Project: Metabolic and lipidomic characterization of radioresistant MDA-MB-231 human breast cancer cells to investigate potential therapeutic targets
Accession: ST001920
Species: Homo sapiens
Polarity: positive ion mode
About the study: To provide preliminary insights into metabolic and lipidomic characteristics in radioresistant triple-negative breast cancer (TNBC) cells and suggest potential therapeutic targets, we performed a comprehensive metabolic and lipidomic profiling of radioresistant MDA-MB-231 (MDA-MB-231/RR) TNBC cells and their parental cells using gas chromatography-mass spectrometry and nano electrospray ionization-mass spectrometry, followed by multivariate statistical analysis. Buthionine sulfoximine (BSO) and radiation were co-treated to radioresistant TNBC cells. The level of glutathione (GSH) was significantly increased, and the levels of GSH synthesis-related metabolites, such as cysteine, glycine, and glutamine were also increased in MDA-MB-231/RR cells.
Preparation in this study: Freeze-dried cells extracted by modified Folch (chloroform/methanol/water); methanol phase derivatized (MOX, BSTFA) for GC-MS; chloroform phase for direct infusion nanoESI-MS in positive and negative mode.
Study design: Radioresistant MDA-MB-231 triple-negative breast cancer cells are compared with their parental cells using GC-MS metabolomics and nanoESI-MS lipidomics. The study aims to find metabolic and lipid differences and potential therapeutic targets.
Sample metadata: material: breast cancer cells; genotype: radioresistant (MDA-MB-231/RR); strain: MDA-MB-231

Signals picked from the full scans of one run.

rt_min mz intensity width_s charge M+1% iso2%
0.01 800.2 5.0e4 1 - - -
0.02 785.9 4.8e4 1 - - -
0.03 1013.1 8.5e4 6 - - -
0.03 801.4 7.8e4 3 - - -
0.03 788.4 7.3e4 1 - - -
0.03 758.7 4.5e4 3 - - -
0.03 787.0 1.4e5 2 - - -
0.03 507.6 8.9e4 1 - - -
0.03 578.6 5.2e4 9 - - -
0.04 786.1 7.2e4 4 - - -
0.05 1012.0 1.2e5 2 - - -
0.05 1010.5 9.0e4 5 - - -
0.05 818.4 5.7e4 8 - - -
0.05 610.3 5.1e4 15 - - -
0.06 1013.7 5.3e4 2 - - -
0.06 1011.2 1.9e5 13 - - -
0.06 1009.4 5.9e4 3 - - -
0.06 802.4 9.2e4 4 - - -
0.06 760.8 7.8e4 1 - - -
0.06 563.4 4.5e4 1 - - -
0.07 803.4 8.1e4 1 - - -
0.08 1009.1 4.9e4 3 - - -
0.08 1009.3 4.6e4 6 - - -
0.08 1011.5 1.6e5 3 - - -
0.08 1013.6 5.6e4 1 - - -
0.08 758.5 4.7e4 6 - - -
0.09 506.7 1.4e5 3 - - -
0.09 802.2 9.0e4 12 - - -
0.09 761.4 6.2e4 11 - - -
0.09 1009.8 4.7e4 4 - - -
0.09 786.8 1.4e5 9 - - -
0.09 1013.3 6.9e4 9 - - -
0.10 507.6 6.8e4 4 - - -
0.10 801.6 6.1e4 2 - - -
0.10 760.5 1.0e5 8 - - -
0.10 608.7 4.6e4 10 - - -
0.10 610.5 4.9e4 15 - - -
0.11 1012.6 1.1e5 4 - - -
0.11 801.2 8.9e4 4 - - -
0.12 786.5 1.2e5 3 - - -
0.12 761.6 6.0e4 3 - - -
0.12 1010.7 8.8e4 4 - - -
0.12 819.4 6.0e4 2 - - -
0.13 1011.7 1.2e5 1 - - -
0.14 732.5 5.2e4 11 - - -
0.14 563.2 5.2e4 11 - - -
0.14 1010.4 5.5e4 2 - - -
0.15 1013.7 5.4e4 3 - - -
0.15 800.4 6.7e4 4 - - -
0.15 801.4 8.6e4 2 - - -
0.15 507.6 6.9e4 3 1 41 -
0.15 786.0 6.1e4 1 - - -
0.15 578.7 4.6e4 3 - - -
0.16 786.9 1.4e5 15 - - -
0.16 786.2 8.3e4 1 - - -
0.16 732.7 4.5e4 2 - - -
0.16 1012.8 7.4e4 3 - - -
0.16 820.0 5.6e4 9 - - -
0.17 1012.3 1.1e5 7 - - -
0.17 594.7 5.4e4 4 - - -
0.17 803.4 1.1e5 7 1 71 -
0.17 610.6 4.7e4 16 - - -
0.18 820.0 4.7e4 6 - - -
0.18 759.9 4.7e4 6 - - -
0.18 818.7 7.5e4 7 - - -
0.18 1013.3 7.4e4 7 - - -
0.18 800.2 5.8e4 2 - - -
0.19 1011.8 1.2e5 5 - - -
0.19 800.9 1.0e5 12 - - -
0.19 507.6 6.6e4 4 - - -
0.19 563.2 4.8e4 7 - - -
0.19 818.4 5.6e4 4 - - -
0.19 800.3 5.0e4 1 - - -
0.19 593.0 4.9e4 10 - - -
0.19 610.9 4.4e4 6 - - -
0.20 1010.6 7.3e4 2 - - -
0.20 595.1 5.0e4 5 - - -
0.20 819.0 7.8e4 13 - - -
0.20 720.4 4.9e4 7 - - -
0.21 732.7 5.8e4 1 - - -
0.21 785.3 4.4e4 16 - - -
0.22 786.2 7.2e4 6 - - -
0.22 578.5 4.9e4 1 - - -
0.23 576.4 4.5e4 3 - - -
0.23 758.6 4.6e4 14 1 72 -
0.23 819.3 8.6e4 4 - - -
0.23 1013.0 6.2e4 4 - - -
0.23 801.6 7.5e4 5 - - -
0.23 800.2 5.3e4 4 - - -
0.24 595.0 5.6e4 13 - - -
0.24 804.7 5.2e4 9 1 52 -
0.24 1012.5 9.8e4 2 1 77 -
0.24 507.6 6.1e4 2 - - -
0.25 609.3 4.6e4 11 - - -
0.25 787.9 9.1e4 10 - - -
0.25 1010.8 1.0e5 2 - - -
0.25 761.3 5.7e4 3 - - -
0.26 788.4 7.2e4 1 - - -
0.26 720.4 5.0e4 3 - - -
0.27 761.6 6.3e4 7 - - -
0.27 800.1 5.5e4 6 - - -
0.27 507.6 6.4e4 2 - - -
0.27 785.0 5.2e4 13 - - -
0.27 578.3 4.5e4 5 - - -
0.27 787.0 1.5e5 8 - - -
0.28 760.6 1.2e5 11 - - -
0.28 803.4 1.1e5 5 - - -
0.28 1013.3 6.3e4 10 - - -
0.28 732.5 5.4e4 3 - - -
0.28 594.8 4.4e4 8 - - -
0.28 788.2 8.4e4 10 - - -
0.28 563.2 5.2e4 5 - - -
0.29 608.4 4.7e4 8 - - -
0.29 1011.3 1.7e5 16 - - -
0.29 507.6 7.3e4 6 - - -
0.29 611.0 5.4e4 9 - - -
0.29 720.4 5.0e4 11 - - -
0.30 819.4 6.6e4 6 - - -
0.30 818.4 5.0e4 5 - - -
0.30 1012.6 1.0e5 3 - - -
0.30 802.3 8.3e4 4 - - -
0.31 1010.7 8.2e4 3 - - -
0.31 801.7 6.4e4 2 - - -
0.31 578.9 5.2e4 4 1 52 -
0.31 563.2 4.5e4 6 - - -
0.31 819.0 8.3e4 6 - - -
0.31 816.9 4.5e4 5 - - -
0.31 786.6 1.3e5 7 - - -
0.31 789.4 6.0e4 8 - - -
0.31 532.2 4.5e4 4 - - -
0.32 800.9 1.2e5 11 - - -
0.32 787.6 1.1e5 1 - - -
0.32 1014.0 5.0e4 9 - - -
0.33 761.1 7.9e4 4 - - -
0.33 732.5 5.2e4 4 - - -
0.33 594.9 4.9e4 1 - - -
0.33 787.2 1.5e5 5 - - -
0.34 802.5 8.8e4 3 - - -
0.34 761.5 6.9e4 11 - - -
0.34 578.8 4.6e4 9 - - -
0.34 1013.3 7.3e4 6 - - -
0.34 1009.4 4.5e4 6 - - -
0.34 787.2 1.4e5 5 - - -
0.35 1012.6 9.4e4 2 - - -
0.35 760.0 5.1e4 2 - - -
0.35 1010.9 9.5e4 1 - - -
0.36 611.0 4.6e4 9 - - -
0.36 563.1 5.2e4 5 1 44 -
0.36 800.8 9.3e4 1 1 72 -
0.37 787.9 1.2e5 6 - - -
0.37 577.8 4.5e4 7 - - -
0.37 802.7 1.2e5 16 - - -
0.37 801.1 9.3e4 5 - - -
0.37 507.6 6.9e4 2 - - -
0.38 1011.4 1.6e5 8 - - -
0.38 803.0 1.3e5 18 - - -
0.38 760.6 1.1e5 6 1 48 -
0.38 608.6 4.9e4 9 - - -
0.38 610.4 5.3e4 4 - - -
0.39 758.7 4.6e4 16 - - -
0.39 800.2 5.9e4 5 - - -
0.39 608.9 5.0e4 8 - - -
0.39 760.5 1.2e5 9 - - -
0.39 785.2 4.7e4 13 - - -
0.39 611.0 5.1e4 11 - - -
0.39 592.8 5.0e4 5 - - -
0.40 818.7 7.1e4 4 - - -
0.40 594.6 5.3e4 5 - - -
0.40 1013.2 7.8e4 6 - - -
0.40 803.4 1.1e5 6 - - -
0.40 732.5 5.4e4 7 - - -
0.41 786.7 1.4e5 6 - - -
0.41 801.8 8.9e4 12 - - -
0.41 788.5 7.9e4 9 - - -
0.41 761.2 7.3e4 4 - - -
0.41 1009.5 5.1e4 4 - - -
0.41 507.6 7.1e4 6 - - -
0.41 802.7 9.7e4 1 - - -
0.41 1009.3 5.1e4 10 - - -
0.41 1012.1 1.0e5 5 - - -
0.41 803.5 8.5e4 1 - - -
0.42 800.7 8.4e4 2 - - -
0.42 819.0 8.0e4 17 - - -
0.42 786.0 6.2e4 4 - - -
0.42 818.0 4.6e4 5 - - -
0.42 819.5 5.7e4 3 - - -
0.42 1013.4 6.0e4 3 - - -
0.43 819.0 7.6e4 6 - - -
0.43 787.1 1.4e5 7 - - -
0.44 1010.6 8.4e4 5 - - -
0.44 802.3 9.7e4 5 - - -
0.44 1012.3 1.2e5 15 - - -
0.44 578.8 5.6e4 5 - - -
0.44 800.9 9.6e4 17 - - -
0.44 608.6 4.7e4 8 - - -
0.45 802.0 1.1e5 17 - - -
0.45 720.4 5.2e4 5 - - -
0.45 1013.1 7.1e4 7 - - -
0.45 611.2 5.1e4 4 - - -
0.45 761.9 4.6e4 2 - - -
0.46 720.4 5.4e4 7 - - -
0.46 818.8 6.6e4 2 - - -
0.46 801.6 6.6e4 1 - - -
0.46 820.1 5.1e4 2 - - -
0.46 1010.2 5.0e4 11 - - -
0.47 1012.5 1.2e5 1 - - -
0.47 578.7 5.3e4 14 - - -
0.47 732.5 5.5e4 5 - - -
0.47 787.9 1.0e5 9 1 64 -
0.47 610.4 4.7e4 6 - - -
0.47 578.4 4.4e4 2 - - -
0.47 563.1 5.4e4 8 - - -
0.48 761.5 7.1e4 14 - - -
0.48 788.4 9.2e4 6 - - -
0.48 1010.5 7.2e4 6 - - -
0.48 594.6 5.4e4 7 - - -
0.48 1011.0 1.5e5 4 - - -
0.48 1009.3 4.6e4 5 - - -
0.48 804.0 1.1e5 14 - - -
0.48 801.0 9.6e4 3 - - -
0.48 1013.6 5.3e4 1 - - -
0.49 802.8 1.1e5 2 - - -
0.50 1011.3 1.5e5 9 1 73 -
0.50 803.0 1.3e5 18 - - -
0.50 507.6 7.3e4 4 - - -
0.50 760.7 1.2e5 1 - - -
0.50 788.4 8.5e4 6 - - -
0.50 608.9 4.7e4 2 - - -
0.51 611.0 5.0e4 5 1 53 -
0.51 819.2 6.9e4 6 - - -
0.51 786.6 1.3e5 8 - - -
0.52 720.4 5.2e4 8 - - -
0.52 594.9 5.8e4 16 - - -
0.52 563.2 5.3e4 6 - - -
0.52 1009.2 4.7e4 4 - - -
0.52 761.7 5.5e4 6 - - -
0.52 786.3 8.1e4 2 - - -
0.52 609.1 4.9e4 1 - - -
0.52 817.2 4.7e4 6 - - -
0.53 532.3 4.5e4 3 - - -
0.53 507.6 7.0e4 5 - - -
0.53 578.8 4.7e4 6 - - -
0.53 760.5 1.1e5 4 - - -
0.53 818.5 5.6e4 7 - - -
0.53 608.8 4.5e4 4 - - -
0.54 802.5 1.0e5 3 - - -
0.54 800.3 6.3e4 10 - - -
0.54 819.0 7.8e4 10 - - -
0.54 1013.5 6.4e4 7 - - -
0.54 789.0 5.4e4 5 - - -
0.55 786.6 1.4e5 6 - - -
0.55 1011.6 1.5e5 12 - - -
0.55 800.0 4.6e4 3 - - -
0.55 789.3 5.0e4 6 - - -
0.55 760.7 9.3e4 1 - - -
0.56 786.0 8.5e4 3 - - -
0.56 1010.7 8.5e4 2 - - -
0.56 611.0 5.7e4 1 - - -
0.56 578.5 4.9e4 19 - - -
0.56 732.5 5.7e4 7 1 54 -
0.56 802.9 1.3e5 5 - - -
0.57 820.0 5.1e4 8 - - -
0.57 1009.3 4.6e4 5 - - -
0.57 761.2 5.1e4 5 - - -
0.57 1012.6 8.9e4 2 - - -
0.58 732.5 5.4e4 3 1 56 -
0.58 804.6 5.0e4 2 - - -
0.58 819.3 6.7e4 4 - - -
0.59 506.6 1.8e5 45 - - -
0.59 608.8 4.5e4 14 - - -
0.59 802.8 1.0e5 1 1 77 -
0.59 787.1 1.5e5 19 - - -
0.59 816.8 4.5e4 5 - - -
0.60 788.4 8.0e4 7 - - -
0.60 594.8 4.9e4 13 - - -
0.60 799.9 4.8e4 3 - - -
0.60 801.0 9.6e4 20 - - -
0.60 1010.4 6.2e4 5 - - -
0.60 804.5 6.0e4 1 - - -
0.60 1013.8 5.1e4 2 1 63 -
0.60 1011.6 1.5e5 1 - - -
0.60 1010.8 1.0e5 5 - - -
0.60 818.5 6.6e4 8 - - -
0.61 610.9 5.5e4 4 - - -
0.61 760.6 1.0e5 5 - - -
0.61 1011.3 1.6e5 4 - - -
0.62 610.4 5.0e4 21 - - -
0.62 787.7 1.1e5 10 - - -
0.62 720.3 5.1e4 2 - - -
0.62 594.7 5.1e4 2 - - -
0.62 578.9 4.8e4 9 - - -
0.63 1012.3 1.1e5 10 1 66 -
0.63 819.2 6.8e4 3 - - -
0.63 732.5 5.1e4 4 - - -
0.63 507.6 8.1e4 9 - - -
0.63 611.3 4.6e4 6 - - -
0.64 1011.8 1.2e5 1 - - -
0.64 788.8 5.7e4 7 - - -
0.64 820.0 5.3e4 9 - - -
0.64 594.9 5.8e4 7 - - -
0.64 786.2 9.0e4 5 - - -
0.64 732.5 6.1e4 5 - - -
0.64 760.0 4.6e4 2 - - -
0.65 802.6 1.2e5 5 - - -
0.65 787.1 1.4e5 4 - - -
0.65 720.4 4.7e4 6 - - -
0.65 1013.9 4.7e4 3 - - -
0.65 760.6 1.1e5 5 - - -
0.65 819.1 7.9e4 5 - - -
0.66 819.7 4.7e4 3 - - -
0.66 563.2 4.9e4 7 - - -
0.66 594.5 4.8e4 1 - - -
0.66 1011.1 1.4e5 4 - - -
0.66 788.2 8.7e4 0 - - -
0.67 610.9 6.5e4 7 - - -
0.67 786.8 1.3e5 2 - - -
0.67 1014.3 4.5e4 5 - - -
0.68 1012.4 1.2e5 10 - - -
0.68 563.2 5.3e4 4 - - -
0.68 608.8 5.1e4 20 - - -
0.68 802.2 8.1e4 8 - - -
0.68 1011.3 1.5e5 14 - - -
0.68 610.6 4.5e4 2 - - -
0.69 787.0 1.4e5 4 - - -
0.70 507.6 7.1e4 7 - - -
0.70 1010.6 7.1e4 2 - - -
0.70 594.5 4.5e4 3 - - -
0.70 720.4 5.4e4 4 - - -
0.70 732.6 6.0e4 5 - - -
0.70 578.8 5.2e4 6 - - -
0.70 1012.0 1.1e5 5 1 69 -
0.71 789.2 5.8e4 6 - - -
0.71 594.9 5.6e4 5 - - -
0.71 1012.3 1.2e5 9 - - -
0.71 760.6 1.1e5 3 - - -
0.71 803.0 1.3e5 15 - - -
0.71 800.1 4.7e4 4 - - -
0.72 578.7 5.1e4 7 - - -
0.72 788.5 7.5e4 2 - - -
0.72 761.5 6.5e4 8 - - -
0.72 820.1 6.1e4 9 - - -
0.73 592.8 4.6e4 18 - - -
0.73 819.1 7.7e4 4 - - -
0.73 1010.5 6.1e4 6 - - -
0.73 804.1 8.0e4 14 - - -
0.74 1013.4 7.2e4 6 - - -
0.74 818.7 6.2e4 4 - - -
0.74 1012.9 8.7e4 2 - - -
0.74 804.5 5.6e4 4 - - -
0.74 595.1 5.0e4 6 - - -
0.74 563.2 4.5e4 7 - - -
0.74 788.4 8.2e4 12 - - -
0.74 594.6 6.3e4 4 - - -
0.74 785.9 5.7e4 4 - - -
0.75 578.9 4.5e4 2 1 57 -
0.75 786.4 1.0e5 0 - - -
0.75 611.1 5.2e4 5 - - -
0.75 800.9 9.0e4 19 - - -
0.75 801.8 8.0e4 10 - - -
0.75 818.9 7.6e4 5 - - -
0.75 761.4 6.8e4 5 - - -
0.76 786.8 1.5e5 1 - - -
0.76 1012.2 1.2e5 17 - - -
0.76 801.0 9.5e4 19 1 77 -
0.76 610.9 4.6e4 3 1 62 -
0.76 760.5 1.0e5 5 1 63 -
0.77 803.0 1.2e5 2 - - -
0.77 1010.3 6.1e4 5 - - -
0.78 786.6 1.2e5 5 - - -
0.78 720.4 5.0e4 5 - - -
0.78 786.2 8.2e4 1 - - -
0.78 789.1 5.2e4 3 - - -
0.78 818.3 5.0e4 6 - - -
0.78 1009.4 4.6e4 14 - - -
0.79 578.4 4.9e4 21 - - -
0.79 1009.2 4.6e4 13 - - -
0.79 787.2 1.4e5 9 - - -
0.80 804.0 7.9e4 11 - - -
0.80 1013.4 7.8e4 5 - - -
0.80 760.5 1.1e5 12 - - -
0.80 800.2 5.6e4 1 - - -
0.80 803.1 1.2e5 15 - - -
0.81 788.1 8.6e4 4 - - -
0.81 761.5 6.2e4 4 - - -
0.81 819.0 7.0e4 14 1 73 -
0.81 760.1 5.5e4 1 - - -
0.81 610.4 5.2e4 9 - - -
0.81 594.8 5.1e4 4 - - -
0.81 1010.6 5.5e4 3 - - -
0.82 786.1 7.9e4 1 - - -
0.82 804.3 5.6e4 1 - - -
0.82 1010.8 9.8e4 2 - - -
0.82 594.7 5.2e4 11 1 61 -
0.82 758.6 4.5e4 8 - - -
0.82 507.6 6.8e4 5 - - -
0.83 608.8 4.7e4 16 - - -
0.83 1011.9 1.3e5 4 - - -
0.83 801.4 8.7e4 11 - - -
0.83 1013.5 6.0e4 3 - - -
0.83 788.9 5.6e4 3 - - -
